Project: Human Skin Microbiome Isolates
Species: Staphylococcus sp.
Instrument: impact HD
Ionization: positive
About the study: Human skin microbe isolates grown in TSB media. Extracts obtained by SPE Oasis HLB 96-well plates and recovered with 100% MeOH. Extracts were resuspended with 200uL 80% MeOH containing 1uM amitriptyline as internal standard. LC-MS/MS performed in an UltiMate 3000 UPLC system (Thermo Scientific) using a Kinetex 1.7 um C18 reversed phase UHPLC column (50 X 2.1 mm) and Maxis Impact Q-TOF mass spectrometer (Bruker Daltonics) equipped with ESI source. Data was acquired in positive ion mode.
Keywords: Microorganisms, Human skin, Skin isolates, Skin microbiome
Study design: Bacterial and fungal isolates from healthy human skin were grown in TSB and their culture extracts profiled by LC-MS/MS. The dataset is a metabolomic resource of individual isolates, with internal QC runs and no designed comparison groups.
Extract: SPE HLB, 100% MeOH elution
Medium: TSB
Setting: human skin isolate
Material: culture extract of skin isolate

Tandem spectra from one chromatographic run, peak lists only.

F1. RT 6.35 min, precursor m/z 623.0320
strong (>30%): 477.985 540.004 558.014 623.032
medium (5-30%): 331.944 393.964 413.971 415.966 455.983 475.989

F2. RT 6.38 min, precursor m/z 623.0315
strong (>30%): 477.986 540.004 558.016 623.032
medium (5-30%): 331.944 393.963 413.971 415.966 455.983 475.988

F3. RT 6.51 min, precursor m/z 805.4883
strong (>30%): 283.007
medium (5-30%): 284.009 523.472 524.472 805.486
weak (<5%): 123.093 264.993 301.017 401.197 545.450

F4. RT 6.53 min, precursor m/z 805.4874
strong (>30%): 283.006
medium (5-30%): 284.010 523.469 524.473 805.485
weak (<5%): 125.104 285.010 525.470 545.449 740.456

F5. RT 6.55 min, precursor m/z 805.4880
strong (>30%): 283.006
medium (5-30%): 284.011 523.469 524.475 805.484
weak (<5%): 123.091 264.994 285.008 525.486 739.456

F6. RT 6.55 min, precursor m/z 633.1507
strong (>30%): 633.150
medium (5-30%): 223.047 225.035 286.999 299.054 300.055 301.051 355.061 356.061 357.060

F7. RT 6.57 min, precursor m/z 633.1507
strong (>30%): 633.150
medium (5-30%): 223.046 225.027 284.997 299.050 301.049 355.059 356.062 357.059 361.019

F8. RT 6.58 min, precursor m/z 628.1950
strong (>30%): 223.047 284.997 299.050 355.062 356.063
medium (5-30%): 225.026 266.985 300.049 359.021 625.035

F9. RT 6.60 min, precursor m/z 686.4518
strong (>30%): 686.451
weak (<5%): 89.030 133.060 144.054 166.070 177.092 188.081 194.985 221.122 511.464

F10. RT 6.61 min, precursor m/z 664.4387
strong (>30%): 664.437
weak (<5%): 133.061 144.055 166.068 177.090 188.084 210.096 283.250 311.286 495.443

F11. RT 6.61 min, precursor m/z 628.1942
strong (>30%): 223.047 225.028 284.997 299.051 355.060
medium (5-30%): 73.015 356.063 357.059 359.020 625.030

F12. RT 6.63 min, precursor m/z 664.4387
strong (>30%): 664.438
weak (<5%): 89.028 133.062 136.037 144.054 166.068 177.092 283.249 311.285 495.435

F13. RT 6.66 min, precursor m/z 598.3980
strong (>30%): 598.396
weak (<5%): 89.029 133.061 144.054 166.068 177.091 188.083 333.180 377.206 596.602

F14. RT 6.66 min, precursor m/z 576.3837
strong (>30%): 576.383
weak (<5%): 89.029 133.061 134.062 144.052 166.069 177.092 221.122 377.204 569.317

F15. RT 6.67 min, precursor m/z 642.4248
strong (>30%): 642.424
medium (5-30%): 133.061 523.470 545.457
weak (<5%): 89.030 144.054 177.091 283.248 377.208 524.475

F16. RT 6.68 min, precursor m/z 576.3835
strong (>30%): 576.383
weak (<5%): 89.030 133.061 144.053 166.069 177.094 221.122 377.204 419.222 569.313

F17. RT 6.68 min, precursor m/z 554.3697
strong (>30%): 554.369
weak (<5%): 89.030 133.061 144.054 166.068 177.092 333.175 377.213 525.286 551.502

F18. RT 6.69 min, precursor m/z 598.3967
strong (>30%): 598.396
weak (<5%): 89.030 133.060 144.054 166.069 177.091 310.302 311.296 377.210 596.597

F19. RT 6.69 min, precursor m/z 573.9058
strong (>30%): 89.029 133.060 144.053 166.068 177.091 377.209 572.027
medium (5-30%): 188.083 221.122 569.314

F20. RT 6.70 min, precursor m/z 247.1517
strong (>30%): 124.062
medium (5-30%): 107.031 120.054 148.063 154.051
weak (<5%): 98.034 125.062 165.091 172.091 189.090

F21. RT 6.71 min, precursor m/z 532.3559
strong (>30%): 532.355
weak (<5%): 89.029 133.061 144.054 166.069 177.093 361.186 377.206 495.295 525.284

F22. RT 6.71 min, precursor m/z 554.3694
strong (>30%): 554.370
weak (<5%): 89.028 133.062 144.053 177.094 229.141 355.059 377.202 551.509 551.629

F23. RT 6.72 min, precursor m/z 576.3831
strong (>30%): 576.383
weak (<5%): 85.072 89.029 133.061 144.053 166.071 177.092 188.082 221.123 333.180

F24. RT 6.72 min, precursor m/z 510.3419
strong (>30%): 510.342
weak (<5%): 89.029 133.061 144.054 177.090 221.122 256.250 283.252 311.287 421.233

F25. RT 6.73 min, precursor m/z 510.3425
strong (>30%): 510.341
weak (<5%): 97.073 105.042 133.063 144.053 166.068 177.089 256.251 283.251 421.237

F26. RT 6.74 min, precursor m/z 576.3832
strong (>30%): 576.383
weak (<5%): 89.029 133.060 166.067 177.093 333.176 377.204 569.306

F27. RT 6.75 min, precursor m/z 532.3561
strong (>30%): 532.355
medium (5-30%): 361.185 417.249 473.311 495.296
weak (<5%): 133.058 144.052 305.119 362.186 418.252

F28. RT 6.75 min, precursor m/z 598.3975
strong (>30%): 598.398
medium (5-30%): 144.053 361.187
weak (<5%): 133.061 166.070 177.090 188.083 311.294 417.246 596.597

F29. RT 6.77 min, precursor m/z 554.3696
strong (>30%): 554.369
weak (<5%): 133.063 144.054 166.071 177.090 188.085 223.048 229.139 551.502 551.627

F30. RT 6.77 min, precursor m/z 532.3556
strong (>30%): 532.355
weak (<5%): 89.029 133.061 166.069 177.093 361.183 377.205 417.246 473.311 495.297

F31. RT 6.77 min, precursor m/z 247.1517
strong (>30%): 124.061 148.063
medium (5-30%): 98.030 107.032 120.055 125.068 149.066 154.050 165.092
weak (<5%): 70.031

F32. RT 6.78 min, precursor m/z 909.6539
strong (>30%): 909.654
medium (5-30%): 523.468 739.449
weak (<5%): 133.062 177.093 178.096 198.957 524.471 740.449 741.454

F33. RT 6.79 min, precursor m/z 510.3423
strong (>30%): 510.342
medium (5-30%): 256.250 283.252
weak (<5%): 89.029 111.089 133.063 144.053 166.072 171.041 177.093

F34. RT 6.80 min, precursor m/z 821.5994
strong (>30%): 821.600
weak (<5%): 198.960 286.982 437.190 523.472 524.473 739.463

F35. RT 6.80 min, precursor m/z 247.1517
strong (>30%): 124.061
medium (5-30%): 83.028 107.033 120.054 125.063 148.064 154.051
weak (<5%): 70.031 108.041 165.089

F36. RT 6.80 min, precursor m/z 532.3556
strong (>30%): 532.354
medium (5-30%): 89.030 144.051 282.266 361.182 417.243 473.322 495.308 529.370

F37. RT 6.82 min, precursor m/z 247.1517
strong (>30%): 124.061
medium (5-30%): 107.032 120.055 125.064 148.064 154.051
weak (<5%): 83.030 98.030 103.026 165.091

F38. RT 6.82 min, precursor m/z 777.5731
strong (>30%): 777.572
medium (5-30%): 523.470
weak (<5%): 194.984 236.927 299.054 299.250 355.059 524.478 580.533 775.534

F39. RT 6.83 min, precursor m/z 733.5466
strong (>30%): 733.546
medium (5-30%): 194.984
weak (<5%): 95.057 195.990 198.954 537.485 538.493 559.471 565.517 731.483

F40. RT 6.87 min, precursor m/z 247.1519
strong (>30%): 124.061 148.064
medium (5-30%): 98.030 107.033 120.056 154.050 165.090
weak (<5%): 83.029 125.063 172.090

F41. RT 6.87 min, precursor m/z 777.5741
strong (>30%): 777.573
medium (5-30%): 523.474
weak (<5%): 109.076 184.054 194.985 207.193 299.249 524.474 579.539 774.537

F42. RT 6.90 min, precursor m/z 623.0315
strong (>30%): 477.985 540.004 558.015 623.032
medium (5-30%): 331.944 393.964 413.970 415.967 455.983 475.990

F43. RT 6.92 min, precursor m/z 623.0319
strong (>30%): 477.985 540.004 558.016 623.031
medium (5-30%): 331.944 393.963 413.971 415.966 455.983 475.990

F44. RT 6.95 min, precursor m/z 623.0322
strong (>30%): 477.986 540.004 558.015 623.032
medium (5-30%): 331.944 393.964 413.971 415.966 455.983 475.990

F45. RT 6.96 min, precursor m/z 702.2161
strong (>30%): 194.984 355.062
medium (5-30%): 223.047 225.027 284.999 299.048 356.064 359.022 371.090 509.455

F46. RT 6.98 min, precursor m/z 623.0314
strong (>30%): 477.985 540.004 558.015 623.031
medium (5-30%): 331.944 393.964 413.971 415.967 455.982 475.990

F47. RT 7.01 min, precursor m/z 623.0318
strong (>30%): 477.986 540.004 558.014 623.032
medium (5-30%): 331.943 393.964 413.970 415.968 455.983 475.990

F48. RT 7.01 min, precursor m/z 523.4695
strong (>30%): 109.073 523.468
medium (5-30%): 81.039 85.071 95.056 97.071 111.088 123.091 137.108 151.127

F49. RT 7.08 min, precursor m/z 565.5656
strong (>30%): 282.267 310.300
medium (5-30%): 281.283 283.271 299.294 309.313 311.303 327.327 328.330 565.565

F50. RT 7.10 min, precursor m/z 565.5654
strong (>30%): 282.267 310.299
medium (5-30%): 281.285 283.271 299.294 309.313 311.301 327.325 328.331
weak (<5%): 300.298

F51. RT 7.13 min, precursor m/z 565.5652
strong (>30%): 282.267 310.300
medium (5-30%): 281.283 283.270 299.295 309.316 311.302 327.327
weak (<5%): 300.295 328.331

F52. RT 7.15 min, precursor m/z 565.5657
strong (>30%): 282.267 310.300
medium (5-30%): 281.283 283.270 299.293 309.315 311.303 327.326 565.562
weak (<5%): 328.330

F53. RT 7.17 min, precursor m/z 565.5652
strong (>30%): 282.267 310.299
medium (5-30%): 281.283 283.269 299.293 309.315 311.303 327.327
weak (<5%): 300.297 565.565

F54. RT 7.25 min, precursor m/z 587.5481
strong (>30%): 587.548
medium (5-30%): 558.016
weak (<5%): 413.972 419.114 475.177 476.182 531.245 559.018 585.465 586.045

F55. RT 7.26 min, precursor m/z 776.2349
strong (>30%): 223.047 299.051 355.061 356.063 359.020 371.092
medium (5-30%): 284.997 357.060 360.022 429.083

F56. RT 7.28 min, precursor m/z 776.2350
strong (>30%): 299.049 355.060 356.062 359.021
medium (5-30%): 223.047 281.039 284.998 357.060 371.094 429.082

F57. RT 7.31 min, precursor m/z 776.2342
strong (>30%): 223.047 299.049 355.061 359.019
medium (5-30%): 284.997 300.050 356.061 357.058 371.093 429.080

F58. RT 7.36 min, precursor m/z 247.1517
strong (>30%): 124.061
medium (5-30%): 107.031 120.055 125.062 148.064 154.050 165.092
weak (<5%): 98.033 125.044 189.094

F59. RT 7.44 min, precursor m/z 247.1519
strong (>30%): 124.061
medium (5-30%): 83.029 107.034 120.054 125.063 148.063 154.053
weak (<5%): 98.030 165.092 189.095

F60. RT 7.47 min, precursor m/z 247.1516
strong (>30%): 124.061 148.064
medium (5-30%): 107.032 120.054 154.051 165.092
weak (<5%): 83.029 98.030 125.062 149.067

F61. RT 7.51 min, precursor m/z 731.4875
strong (>30%): 194.984
medium (5-30%): 537.487 538.484 731.487
weak (<5%): 95.056 109.073 176.969 190.883 539.470 687.437

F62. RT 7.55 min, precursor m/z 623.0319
strong (>30%): 477.985 540.005 558.015 623.032
medium (5-30%): 331.944 393.964 413.970 415.966 455.983 475.990

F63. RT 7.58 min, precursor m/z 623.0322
strong (>30%): 477.985 540.004 558.015 623.031
medium (5-30%): 331.944 393.965 413.972 415.967 455.982 475.990

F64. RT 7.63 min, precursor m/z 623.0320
strong (>30%): 477.985 540.004 558.015 623.032
medium (5-30%): 393.964 413.971 415.965 455.983 475.990 541.008

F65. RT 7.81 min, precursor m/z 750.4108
strong (>30%): 709.383 710.385 711.380
medium (5-30%): 712.386
weak (<5%): 122.071 124.062 198.955 693.348 710.310 713.384

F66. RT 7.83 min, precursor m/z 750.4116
strong (>30%): 709.383 710.385 711.382
medium (5-30%): 712.387
weak (<5%): 124.062 198.956 693.349 694.347 695.356 713.387

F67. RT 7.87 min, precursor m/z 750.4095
strong (>30%): 709.383 710.384 711.383
medium (5-30%): 712.379
weak (<5%): 198.955 653.315 693.350 694.354 713.381 747.519

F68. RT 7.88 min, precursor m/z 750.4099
strong (>30%): 709.382 710.385 711.381
medium (5-30%): 712.381
weak (<5%): 198.953 693.355 694.342 695.360 709.284 713.383

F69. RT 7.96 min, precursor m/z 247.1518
strong (>30%): 124.061 148.064
medium (5-30%): 83.030 107.032 120.053 125.063 165.092
weak (<5%): 70.031 154.051 189.092

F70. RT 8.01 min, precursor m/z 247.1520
strong (>30%): 124.061
medium (5-30%): 107.033 120.054 125.065 148.064 165.092
weak (<5%): 70.032 98.031 149.066 154.052

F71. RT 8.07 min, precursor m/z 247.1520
strong (>30%): 124.061
medium (5-30%): 107.033 125.063 148.064 165.094
weak (<5%): 83.028 120.053 149.065 154.052 189.094

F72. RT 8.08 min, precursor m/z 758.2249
strong (>30%): 149.022 225.027 239.078 281.040 299.050 300.050 355.059 359.017 415.030 429.082

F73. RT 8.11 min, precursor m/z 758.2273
strong (>30%): 239.080 281.038 299.050 300.050 355.060 359.022 415.029
medium (5-30%): 149.022 301.050 360.020

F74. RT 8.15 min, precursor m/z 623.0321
strong (>30%): 477.986 540.004 558.014 623.031
medium (5-30%): 331.943 393.963 413.971 415.966 455.981 475.990

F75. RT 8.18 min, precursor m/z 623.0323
strong (>30%): 477.985 540.004 558.015 623.031
medium (5-30%): 331.945 393.964 413.971 415.967 455.982 475.990

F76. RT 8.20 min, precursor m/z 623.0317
strong (>30%): 477.986 540.004 558.017 623.032
medium (5-30%): 331.944 393.964 413.972 415.966 455.984 475.991

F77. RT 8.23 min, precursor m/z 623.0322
strong (>30%): 477.985 540.004 623.031
medium (5-30%): 331.945 393.963 413.971 415.965 455.982 475.990 558.015

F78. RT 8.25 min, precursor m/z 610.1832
strong (>30%): 167.035 239.080 284.998 299.051 355.061 356.061
medium (5-30%): 149.021 221.068 357.059 418.991

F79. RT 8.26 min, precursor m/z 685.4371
strong (>30%): 685.437
weak (<5%): 683.419

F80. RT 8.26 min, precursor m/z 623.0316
strong (>30%): 477.985 540.003 558.015 623.031
medium (5-30%): 331.945 393.963 413.971 415.964 455.985 475.989

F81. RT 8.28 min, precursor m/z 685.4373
strong (>30%): 685.437

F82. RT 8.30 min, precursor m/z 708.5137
strong (>30%): 495.262 496.264 551.327 552.327 607.390 608.392 663.452
medium (5-30%): 439.198 609.400 664.457

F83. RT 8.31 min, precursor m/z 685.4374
strong (>30%): 685.437

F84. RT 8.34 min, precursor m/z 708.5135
strong (>30%): 495.263 551.327 552.330 607.390 608.394 663.454 664.457
medium (5-30%): 439.195 496.265 609.398

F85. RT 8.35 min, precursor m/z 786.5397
strong (>30%): 105.042 122.070 124.061 495.262 551.326 607.390 608.393 663.455
medium (5-30%): 552.330 664.458

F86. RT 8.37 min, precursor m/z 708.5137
strong (>30%): 495.264 496.267 551.328 552.329 607.390 608.397 663.454 664.458
medium (5-30%): 439.198 609.395

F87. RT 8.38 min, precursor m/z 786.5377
strong (>30%): 105.042 122.071 124.061 495.263 551.326 607.389 663.454
medium (5-30%): 552.330 608.394 664.456

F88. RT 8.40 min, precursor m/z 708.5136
strong (>30%): 495.263 496.267 551.328 552.329 607.390 608.394 663.455 664.458
medium (5-30%): 439.198 665.459

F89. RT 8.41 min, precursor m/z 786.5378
strong (>30%): 105.042 122.070 124.061 495.264 551.326 607.390 663.456
medium (5-30%): 552.330 608.393 664.457

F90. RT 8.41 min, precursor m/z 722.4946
strong (>30%): 685.437 686.440
medium (5-30%): 495.263 551.327 607.390 663.455
weak (<5%): 496.266 552.330 608.395 664.457

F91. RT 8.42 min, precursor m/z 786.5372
strong (>30%): 105.041 122.071 124.061 495.264 551.326 607.391 663.454
medium (5-30%): 552.331 608.395 664.457

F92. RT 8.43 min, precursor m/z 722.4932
strong (>30%): 685.437 686.440
medium (5-30%): 495.263 551.327 607.390 663.454
weak (<5%): 496.266 552.332 608.393 664.456

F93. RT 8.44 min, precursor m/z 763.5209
strong (>30%): 101.042
medium (5-30%): 102.043 102.100 495.266 551.324 552.328 607.395 608.391 663.461
weak (<5%): 496.265

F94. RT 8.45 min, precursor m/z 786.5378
strong (>30%): 105.042 122.071 124.061 495.264 551.327 607.393
medium (5-30%): 552.329 608.393 663.455 664.459

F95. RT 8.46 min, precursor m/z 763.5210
strong (>30%): 101.043
medium (5-30%): 102.100 495.259 551.331 552.334 607.390 608.396 663.450
weak (<5%): 102.045 664.312

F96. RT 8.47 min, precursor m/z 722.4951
strong (>30%): 685.437 686.440
medium (5-30%): 495.263 551.327 607.391
weak (<5%): 496.267 552.332 608.394 663.457 687.442

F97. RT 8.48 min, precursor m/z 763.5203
strong (>30%): 101.042
medium (5-30%): 102.099 495.263 551.325 552.331 607.388 608.392 663.460 664.469
weak (<5%): 103.101

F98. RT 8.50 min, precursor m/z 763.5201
strong (>30%): 101.042
medium (5-30%): 102.045 102.099 495.265 551.328 552.323 607.394 608.393 663.456
weak (<5%): 496.261

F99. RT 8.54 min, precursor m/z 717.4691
strong (>30%): 194.984
medium (5-30%): 495.259 523.468 524.472 545.451 551.328 607.393 717.469
weak (<5%): 137.108 195.991

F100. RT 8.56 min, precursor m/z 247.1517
strong (>30%): 124.061
medium (5-30%): 107.032 125.063 148.064 165.091
weak (<5%): 83.029 154.053 189.095

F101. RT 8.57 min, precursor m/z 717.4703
strong (>30%): 194.984
medium (5-30%): 495.261 523.473 524.473 551.325 717.466
weak (<5%): 176.972 525.468 545.458 607.397

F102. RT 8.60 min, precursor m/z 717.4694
strong (>30%): 194.984
medium (5-30%): 195.989 523.467 524.470 717.468
weak (<5%): 109.074 123.092 475.229 545.446 551.278

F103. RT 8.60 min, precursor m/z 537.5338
strong (>30%): 282.267
medium (5-30%): 281.282 283.270 299.294
weak (<5%): 90.950 254.234 256.248 284.281 300.299 311.283

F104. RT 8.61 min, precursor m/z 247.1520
strong (>30%): 124.061
medium (5-30%): 83.030 107.032 125.063 148.064 165.091
weak (<5%): 120.054 149.066 189.093 206.121

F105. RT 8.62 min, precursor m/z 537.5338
strong (>30%): 282.267
medium (5-30%): 281.283 283.270 299.294
weak (<5%): 90.948 256.251 284.280 300.299 311.279 537.528

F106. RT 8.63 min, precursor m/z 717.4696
strong (>30%): 194.984
medium (5-30%): 523.467 545.453 717.467
weak (<5%): 137.112 158.942 176.970 212.993 401.196 524.478

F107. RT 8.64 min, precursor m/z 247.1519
strong (>30%): 124.061 148.064
medium (5-30%): 107.033 125.064 165.093
weak (<5%): 83.029 120.054 149.066 154.049 189.094

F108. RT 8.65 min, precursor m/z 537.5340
strong (>30%): 282.267
medium (5-30%): 281.282 283.270 299.294
weak (<5%): 256.250 284.275 300.297 310.300 311.285 537.535

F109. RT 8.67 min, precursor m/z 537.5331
strong (>30%): 282.267
medium (5-30%): 281.281 283.270 299.293
weak (<5%): 90.947 158.945 256.248 284.276 300.295 537.534

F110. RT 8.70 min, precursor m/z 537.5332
strong (>30%): 282.267
medium (5-30%): 281.282 283.270 299.293
weak (<5%): 90.946 256.248 284.276 300.298 311.286 537.533

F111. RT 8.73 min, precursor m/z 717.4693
strong (>30%): 194.985
medium (5-30%): 195.989 523.468 524.479 717.469
weak (<5%): 226.935 493.250 545.455 546.450 714.369

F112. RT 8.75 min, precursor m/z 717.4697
strong (>30%): 194.984
medium (5-30%): 176.972 195.988 523.471 524.476 717.471
weak (<5%): 90.944 196.986 545.448 551.316

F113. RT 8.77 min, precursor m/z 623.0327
strong (>30%): 477.986 540.004 623.031
medium (5-30%): 393.965 413.970 415.969 455.982 475.990 541.005 558.015

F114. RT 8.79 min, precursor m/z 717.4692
strong (>30%): 194.984
medium (5-30%): 523.467 524.468 717.469
weak (<5%): 111.089 195.986 545.450 551.335

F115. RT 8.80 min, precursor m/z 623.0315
strong (>30%): 477.985 540.004 558.013 623.031
medium (5-30%): 331.945 351.952 393.963 415.964 455.983 475.992

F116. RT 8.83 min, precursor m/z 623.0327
strong (>30%): 477.983 540.004 558.014 623.032
medium (5-30%): 351.949 393.963 413.969 415.967 455.981 475.988

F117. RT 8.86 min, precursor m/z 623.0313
strong (>30%): 477.986 540.003 623.032
medium (5-30%): 331.945 393.964 413.968 415.968 455.983 475.991 558.010

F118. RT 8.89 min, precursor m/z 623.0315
strong (>30%): 540.006 623.031
medium (5-30%): 393.966 413.970 415.967 455.982 475.989 477.985 541.004 558.018
